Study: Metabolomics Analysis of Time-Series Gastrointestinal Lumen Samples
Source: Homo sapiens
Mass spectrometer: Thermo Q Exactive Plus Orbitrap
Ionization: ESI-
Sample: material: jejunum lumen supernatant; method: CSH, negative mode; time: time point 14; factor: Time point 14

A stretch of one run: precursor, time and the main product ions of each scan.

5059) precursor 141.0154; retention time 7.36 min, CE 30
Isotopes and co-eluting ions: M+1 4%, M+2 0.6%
High at m/z 96.0935,132.6272,84.4623.

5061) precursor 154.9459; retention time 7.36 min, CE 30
Low at m/z 72.9913,127.0925,130.9909,70.8812.
High at m/z 154.9458.

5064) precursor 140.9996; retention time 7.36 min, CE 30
High at m/z 132.8208,72.7229,97.8291,104.9906,136.7585,121.0751.

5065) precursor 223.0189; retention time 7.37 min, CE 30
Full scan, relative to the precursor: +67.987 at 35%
Low at m/z 201.2124,99.0048.
High at m/z 141.0154.

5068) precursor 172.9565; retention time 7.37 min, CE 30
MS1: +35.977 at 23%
Mid at m/z 172.9565.
High at m/z 154.9458.

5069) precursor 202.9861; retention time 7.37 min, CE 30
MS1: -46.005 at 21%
Low at m/z 201.2068.
Mid at m/z 202.9863.
High at m/z 174.9909,160.9750.

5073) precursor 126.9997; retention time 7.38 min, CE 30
High at m/z 113.1519,107.8782,79.9922,93.0905,88.0952,76.9771,76.0325,96.0947,112.0848.

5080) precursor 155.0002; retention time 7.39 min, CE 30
Mid at m/z 113.4368,134.8233,80.3071.
High at m/z 72.9914.

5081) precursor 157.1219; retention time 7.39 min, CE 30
Low at m/z 93.0524,113.0956,89.0231.
Mid at m/z 98.9380,75.0072.
High at m/z 157.1220,113.9246.

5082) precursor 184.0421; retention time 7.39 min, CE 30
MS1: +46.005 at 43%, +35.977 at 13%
Low at m/z 76.9684,102.9934.
Mid at m/z 166.0318.
High at m/z 184.0421.

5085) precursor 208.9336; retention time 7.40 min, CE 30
Low at m/z 172.9571,71.0321.
High at m/z 126.9998.

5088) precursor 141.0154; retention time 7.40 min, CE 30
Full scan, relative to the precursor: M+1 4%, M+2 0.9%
High at m/z 75.6914,78.5112.
